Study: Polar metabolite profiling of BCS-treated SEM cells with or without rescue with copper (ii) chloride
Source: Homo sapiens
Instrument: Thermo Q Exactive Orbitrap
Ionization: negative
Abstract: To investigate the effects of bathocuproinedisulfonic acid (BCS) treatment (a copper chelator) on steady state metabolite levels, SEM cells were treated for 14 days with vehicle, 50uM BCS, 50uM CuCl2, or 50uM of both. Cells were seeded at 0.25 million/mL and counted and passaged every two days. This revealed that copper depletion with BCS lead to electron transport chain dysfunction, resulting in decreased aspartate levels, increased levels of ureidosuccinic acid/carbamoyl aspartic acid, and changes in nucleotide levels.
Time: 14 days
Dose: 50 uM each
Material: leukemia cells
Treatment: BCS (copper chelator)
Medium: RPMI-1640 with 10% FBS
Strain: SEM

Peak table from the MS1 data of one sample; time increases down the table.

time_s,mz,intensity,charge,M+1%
669,625.940,1.6e5,1,25
669,220.147,1.3e5,-,-
669,97.029,1.3e5,-,-
669,169.015,1.2e5,-,-
669,146.025,1.1e5,-,-
669,367.486,1.0e5,-,-
669,385.026,1.0e5,-,-
670,426.022,1.4e6,-,-
670,516.973,3.9e5,2,42
670,388.966,3.4e5,-,-
670,558.912,2.5e5,1,28
670,295.067,1.4e5,-,-
670,387.970,9.7e4,-,-
670,264.474,5.0e5,2,23
670,545.968,4.7e5,1,23
670,392.904,2.7e5,1,11
670,425.038,1.9e5,-,-
670,528.459,9.7e4,-,-
672,134.047,5.5e5,-,-
672,278.952,1.7e5,-,-
672,587.980,1.6e5,1,42
672,158.925,1.3e5,-,-
672,331.031,1.1e5,-,-
673,91.022,1.7e6,-,-
673,362.051,5.1e5,-,-
673,177.004,4.3e5,-,-
673,156.030,3.3e5,-,-
673,114.019,3.0e5,-,-
673,402.995,2.2e5,-,-
673,427.025,2.0e5,-,-
673,396.970,1.9e5,-,-
673,295.046,1.5e5,-,-
673,307.031,1.2e5,-,-
673,139.023,1.0e5,-,-
674,279.015,1.6e6,1,12
674,395.027,4.4e5,1,18
674,417.055,1.6e5,-,-
674,351.497,1.6e5,-,-
675,179.020,1.6e6,1,6
675,241.012,9.7e5,1,7
675,115.004,8.2e5,-,-
675,321.047,3.1e5,1,7
675,251.041,3.0e5,1,15
675,163.040,2.6e5,-,-
675,357.046,1.6e5,-,-
675,159.030,1.2e5,-,-
675,248.041,1.1e5,-,-
675,383.059,1.0e5,-,-
675,265.056,9.9e4,-,-
676,536.068,9.7e4,-,-
676,704.004,6.7e5,1,34
676,267.036,4.7e5,-,-
676,309.046,3.1e5,1,18
676,176.034,2.7e5,-,-
676,287.041,1.9e5,-,-
676,241.035,1.8e5,-,-
676,394.031,1.4e5,-,-
676,389.036,1.3e5,-,-
676,140.983,1.2e5,-,-
676,189.041,1.1e5,-,-
678,351.080,1.0e6,1,10
678,158.010,9.4e5,-,-
678,88.040,7.0e5,-,-
678,114.020,5.5e5,-,-
678,197.018,4.4e5,-,-
678,363.069,4.2e5,1,15
678,157.025,4.2e5,-,-
678,391.044,2.6e5,-,-
678,133.027,1.5e5,-,-
678,363.057,1.4e5,-,-
678,327.036,1.4e5,-,-
678,244.985,1.1e5,-,-
678,248.050,9.9e4,-,-
678,291.083,9.9e4,-,-
679,293.051,1.3e6,1,12
679,373.062,1.0e6,1,13
679,249.025,4.9e5,-,-
679,154.012,4.7e5,-,-
679,509.059,3.1e5,1,20
679,405.040,2.8e5,-,-
679,281.051,2.8e5,-,-
679,200.986,2.8e5,-,-
679,204.999,2.1e5,-,-
679,367.031,2.0e5,1,10
679,135.025,1.8e5,-,-
679,367.064,1.7e5,1,10
679,259.022,1.7e5,-,-
679,294.995,1.4e5,-,-
679,349.055,1.1e5,-,-
680,261.966,1.4e6,-,-
680,247.046,1.0e6,-,-
680,275.041,9.2e5,-,-
680,571.010,1.8e5,1,24
681,249.062,4.9e5,1,9
681,333.046,2.3e5,-,-
681,347.062,1.4e5,-,-
681,365.073,1.4e5,-,-
682,185.046,2.2e5,-,-
682,237.004,1.6e5,-,-
682,351.057,1.5e5,-,-
682,323.062,1.3e5,-,-
682,391.089,1.3e5,-,-
682,262.969,1.2e5,-,-
682,339.057,1.1e5,-,-
682,206.031,1.0e5,-,-
682,169.051,1.0e5,-,-
683,315.036,2.3e5,1,9
683,271.009,1.2e5,-,-
684,341.073,9.3e5,-,-
684,221.030,8.5e5,1,7
684,257.030,5.1e5,1,11
684,377.073,1.7e5,1,12
684,243.015,1.3e5,-,-
684,227.020,1.2e5,-,-
684,235.046,1.2e5,-,-
684,112.985,1.1e5,-,-
685,276.044,1.3e5,-,-
685,180.989,1.0e5,-,-
686,342.076,1.3e5,-,-
688,300.950,5.3e5,1,14
688,365.017,1.8e5,-,-
688,291.017,1.4e5,-,-
688,119.003,1.1e5,-,-
688,378.927,1.0e5,-,-
689,335.007,9.8e5,-,-
689,246.990,5.5e5,-,-
689,334.010,2.4e5,-,-
689,263.022,1.4e5,-,-
690,201.004,1.6e6,1,9
690,178.983,3.2e5,-,-
690,277.001,3.0e5,-,-
690,72.993,3.0e5,-,-
690,285.073,2.7e5,-,-
690,184.986,1.8e5,-,-
690,140.981,1.2e5,-,-
691,303.084,7.3e5,1,11
691,222.972,1.7e5,-,-
691,293.032,2.1e5,1,15
691,245.994,1.8e5,-,-
691,139.040,1.3e5,-,-
691,336.010,1.0e5,-,-
691,84.009,9.8e4,-,-
691,337.022,9.8e4,-,-
693,173.009,4.2e5,-,-
693,201.041,2.2e5,-,-
693,183.030,1.4e5,-,-
693,299.953,1.4e5,-,-
694,291.036,1.0e6,-,-
694,303.036,2.8e5,1,13
694,407.084,2.2e5,-,-
694,116.983,1.0e5,-,-
696,438.014,2.2e5,-,-
696,265.056,1.3e5,-,-
697,317.051,2.8e5,1,6
697,343.031,2.2e5,1,20
697,334.047,1.4e5,-,-
697,289.056,1.2e5,-,-
699,168.981,2.9e5,-,-
699,170.994,1.9e5,-,-
699,154.015,1.8e5,-,-
699,145.014,1.4e5,-,-
699,259.022,1.2e5,-,-
700,279.036,1.0e6,1,12
700,305.051,9.1e5,1,9
700,335.043,5.0e5,1,11
700,221.009,4.6e5,-,-
700,313.004,3.4e5,1,10
700,177.019,2.5e5,-,-
700,335.062,2.4e5,1,16
700,403.052,2.3e5,1,16
700,258.921,2.1e5,-,-
700,345.046,2.0e5,-,-
700,231.015,1.3e5,-,-
700,369.047,1.2e5,-,-
700,187.025,1.1e5,-,-
700,173.958,1.1e5,-,-
702,262.953,2.0e5,-,-
702,340.931,1.1e5,-,-
702,189.004,1.0e5,-,-
704,219.015,5.5e5,-,-
704,390.982,2.8e5,1,12
704,142.999,1.1e5,-,-
705,158.010,4.8e5,-,-
705,282.994,2.3e5,1,5
705,367.927,2.2e5,-,-
705,447.078,1.7e5,-,-
705,368.924,1.3e5,-,-
705,347.921,1.1e5,-,-
705,177.092,1.0e5,-,-
705,312.008,9.9e4,-,-
706,362.085,1.4e5,1,9
707,209.030,8.1e5,-,-
707,312.943,4.8e5,-,-
707,88.965,2.0e5,-,-
707,267.036,1.8e5,-,-
707,128.981,1.0e5,-,-
708,617.956,2.4e5,1,28
708,138.988,3.1e5,-,-
708,345.058,1.8e5,-,-
708,304.996,1.7e5,-,-
708,744.087,1.6e5,-,-
708,264.946,1.4e5,-,-
708,371.539,1.0e5,2,62
708,137.991,1.0e5,-,-
709,263.022,5.9e5,-,-
709,282.957,4.8e5,-,-
709,307.011,4.3e5,1,15
709,252.982,2.1e5,-,-
709,234.903,1.3e5,-,-
709,262.025,1.3e5,-,-
709,510.956,1.1e5,1,22
710,91.022,1.7e6,-,-
710,204.980,9.6e5,-,-
710,132.995,8.9e5,-,-
710,110.970,7.5e5,-,-
710,128.968,7.4e5,-,-
710,376.895,6.9e5,1,19
710,221.939,3.6e5,-,-
710,226.932,3.3e5,-,-
710,200.953,3.1e5,-,-
710,186.965,2.5e5,-,-
710,203.983,2.4e5,-,-
710,233.011,1.7e5,-,-
710,114.984,1.6e5,-,-
710,144.946,1.6e5,-,-
710,187.098,1.6e5,-,-
710,349.904,1.5e5,-,-
710,216.939,1.3e5,-,-
710,120.977,1.3e5,-,-
710,281.961,1.2e5,-,-
710,236.969,1.2e5,-,-
710,277.001,1.2e5,-,-
710,261.006,1.2e5,-,-
711,306.926,2.6e5,-,-
711,324.898,2.1e5,1,16
711,209.976,1.6e6,-,-
711,290.947,1.4e6,1,10
711,305.063,7.1e5,1,10
711,88.966,3.8e5,-,-
711,202.941,3.4e5,-,-
711,211.972,3.3e5,-,-
711,192.962,3.1e5,-,-
711,402.926,2.9e5,1,33
711,150.952,1.4e5,-,-
711,212.977,1.3e5,-,-
711,424.908,1.3e5,-,-
711,312.930,1.2e5,-,-
711,392.924,1.2e5,-,-
711,149.954,1.2e5,-,-
711,322.950,1.1e5,-,-
711,244.972,1.0e5,-,-
713,270.939,1.7e6,-,-
713,212.969,2.4e5,-,-
713,308.073,2.2e5,2,28
713,131.999,1.9e5,-,-
713,88.992,1.9e5,-,-
713,611.148,1.8e5,1,32
713,300.076,1.7e5,-,-
713,130.965,1.1e5,-,-
714,271.938,1.6e5,-,-
714,287.953,1.9e6,-,-
714,200.965,1.4e6,-,-
714,289.949,8.2e5,-,-
714,348.917,4.6e5,-,-
714,269.943,4.2e5,-,-
714,88.991,3.8e5,-,-
714,203.020,2.0e5,-,-
714,314.946,1.6e5,-,-
714,197.958,1.4e5,-,-
714,211.976,1.3e5,-,-
715,617.156,7.2e5,1,21
715,239.020,3.0e5,-,-
715,673.077,1.9e5,1,23
715,424.919,1.6e5,-,-
715,272.936,1.1e5,-,-
716,366.927,1.1e6,-,-
716,198.954,4.5e5,-,-
716,588.076,4.4e5,1,19
716,365.931,3.7e5,-,-
716,237.004,1.9e5,-,-
716,166.975,1.6e5,-,-
716,418.903,1.0e5,1,12
717,115.004,2.9e5,-,-
719,218.994,1.3e5,-,-
719,290.954,1.2e5,-,-
720,233.030,7.9e5,1,9
720,409.976,4.7e5,1,15
720,246.062,3.8e5,-,-
720,140.983,3.2e5,-,-
720,387.057,2.2e5,1,21
720,208.938,2.1e5,-,-
720,228.051,2.0e5,-,-
720,276.073,1.2e5,-,-
722,205.035,3.5e5,-,-
722,444.905,2.0e5,-,-
722,340.931,1.1e5,-,-
722,139.004,1.1e5,-,-
722,204.999,9.8e4,-,-
723,231.015,3.9e5,-,-
723,390.982,2.2e5,1,17
723,293.051,1.7e5,-,-
723,138.971,8.1e5,-,-
723,118.942,5.9e5,-,-
723,170.994,3.1e5,-,-
723,99.009,2.8e5,-,-
723,261.073,2.1e5,-,-
725,216.909,5.8e5,-,-
725,194.928,3.0e5,-,-
725,217.035,2.3e5,-,-
725,247.057,1.5e5,-,-
725,158.935,1.1e5,-,-
725,218.944,1.1e5,-,-
725,98.956,9.8e4,-,-
726,377.073,2.8e5,1,16
726,492.932,1.6e5,1,21
726,373.042,1.5e5,-,-
726,186.005,4.1e5,-,-
726,353.073,3.3e5,1,14
726,262.953,2.4e5,-,-
726,182.994,1.9e5,-,-
726,142.015,1.4e5,-,-
726,171.030,1.0e5,-,-
728,261.025,5.4e5,-,-
729,219.015,3.7e5,-,-
729,504.930,2.3e5,-,-
729,272.041,1.3e5,-,-
731,482.961,5.5e5,-,-
731,294.994,1.9e5,-,-
731,111.009,6.7e5,-,-
731,442.017,5.8e5,1,13
731,267.015,3.9e5,1,21
731,335.062,3.4e5,1,14
731,215.020,3.4e5,-,-
731,248.973,3.1e5,-,-
731,177.004,3.1e5,-,-
731,295.885,2.4e5,-,-
731,223.025,2.3e5,-,-
731,372.971,2.2e5,1,9
731,297.883,1.8e5,-,-
731,135.971,1.7e5,-,-
731,287.041,1.6e5,-,-
731,407.084,1.6e5,-,-
731,154.015,1.5e5,-,-
731,351.038,1.5e5,-,-
731,213.004,1.4e5,-,-
731,339.057,1.3e5,-,-
731,169.098,1.1e5,-,-
732,197.009,2.6e5,-,-
732,125.024,1.8e5,-,-
732,153.019,1.4e5,-,-
734,123.999,8.2e5,-,-
734,244.046,2.9e5,1,14
734,251.962,1.5e5,-,-
735,173.009,5.0e5,-,-
735,359.062,1.5e5,1,21
737,388.966,2.5e5,1,18
737,207.015,1.8e6,1,7
737,163.025,1.1e6,1,7
737,310.989,3.6e5,-,-
737,189.041,2.8e5,-,-
737,290.968,1.4e5,-,-
739,151.994,2.2e5,-,-
739,187.025,1.3e5,-,-
740,108.003,2.0e5,-,-
740,322.050,1.2e5,-,-
740,113.024,1.1e5,-,-
740,309.993,1.1e5,-,-
742,101.061,5.0e5,-,-
742,198.060,3.6e5,-,-
742,365.036,2.3e5,1,18
742,153.990,1.5e5,-,-
743,321.047,9.0e5,-,-
743,338.989,1.8e6,1,7
743,136.994,3.2e5,-,-
743,360.971,2.9e5,1,4
743,259.046,2.8e5,1,16
743,221.030,1.7e5,-,-
743,143.035,1.2e5,-,-
744,458.903,1.4e6,-,-
745,106.996,1.8e6,1,9
745,175.025,1.0e6,1,8
745,197.977,9.3e5,-,-
745,604.071,3.8e5,1,21
745,157.014,3.7e5,-,-
745,197.974,3.4e5,-,-
745,198.002,2.3e5,-,-
745,168.984,2.2e5,-,-
745,286.919,2.1e5,-,-
745,277.057,1.9e5,1,19
745,127.040,1.4e5,-,-
745,124.994,1.2e5,-,-
745,153.946,1.2e5,-,-
745,235.943,1.0e5,-,-
746,152.989,1.4e6,1,15
746,198.986,7.7e5,-,-
746,219.969,6.4e5,1,8
746,122.991,5.8e5,-,-
746,108.003,4.8e5,-,-
746,138.986,2.9e5,-,-
746,154.003,2.2e5,-,-
